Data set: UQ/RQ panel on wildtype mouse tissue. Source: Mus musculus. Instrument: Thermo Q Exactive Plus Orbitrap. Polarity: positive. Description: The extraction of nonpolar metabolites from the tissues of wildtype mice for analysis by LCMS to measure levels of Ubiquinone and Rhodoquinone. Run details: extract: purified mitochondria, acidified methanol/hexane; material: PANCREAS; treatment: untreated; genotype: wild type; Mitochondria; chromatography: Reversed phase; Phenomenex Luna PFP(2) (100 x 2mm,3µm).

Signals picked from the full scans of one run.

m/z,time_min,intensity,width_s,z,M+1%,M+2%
912.582,2.42,2.7e4,11,-,-,-
758.227,2.42,7.0e4,22,-,-,-
863.553,2.42,3.8e4,5,-,-,-
803.637,2.42,2.3e4,17,-,-,-
826.571,2.42,2.7e4,1,-,-,-
882.509,2.42,2.4e4,3,1,65,-
708.501,2.42,2.9e4,12,-,-,-
929.602,2.43,2.3e4,4,-,-,-
856.583,2.43,2.1e4,6,-,-,-
875.733,2.43,2.2e4,9,-,-,-
860.517,2.44,7.5e4,17,-,-,-
957.524,2.44,2.7e4,14,-,-,-
877.562,2.45,4.8e4,33,-,-,-
884.534,2.45,2.2e4,6,-,-,-
928.609,2.45,3.7e4,10,-,-,-
878.546,2.45,3.4e4,2,-,-,-
788.921,2.45,2.1e4,2,-,-,-
854.586,2.46,2.2e4,3,-,-,-
773.608,2.48,2.2e4,3,-,-,-
820.583,2.48,2.2e4,4,-,-,-
828.522,2.49,2.1e4,3,-,-,-
842.570,2.49,6.1e4,20,-,-,-
814.547,2.50,7.0e4,17,-,-,-
815.683,2.50,6.1e4,11,-,-,-
813.699,2.50,4.2e4,2,-,-,-
802.648,2.50,3.6e4,5,-,-,-
878.553,2.51,3.1e4,2,-,-,-
880.488,2.51,3.9e4,1,-,-,-
886.551,2.52,3.4e4,10,-,-,-
797.586,2.52,2.5e4,9,-,-,-
875.729,2.52,2.3e4,2,-,-,-
864.548,2.53,2.2e4,2,-,-,-
861.515,2.53,2.8e4,5,-,-,-
928.610,2.53,3.6e4,3,-,-,-
844.613,2.53,3.1e4,8,1,36,-
815.704,2.54,6.5e4,2,-,-,-
907.617,2.54,5.0e4,31,-,-,-
846.559,2.54,2.1e4,2,-,-,-
749.634,2.55,3.1e4,3,-,-,-
753.559,2.55,2.4e4,18,-,-,-
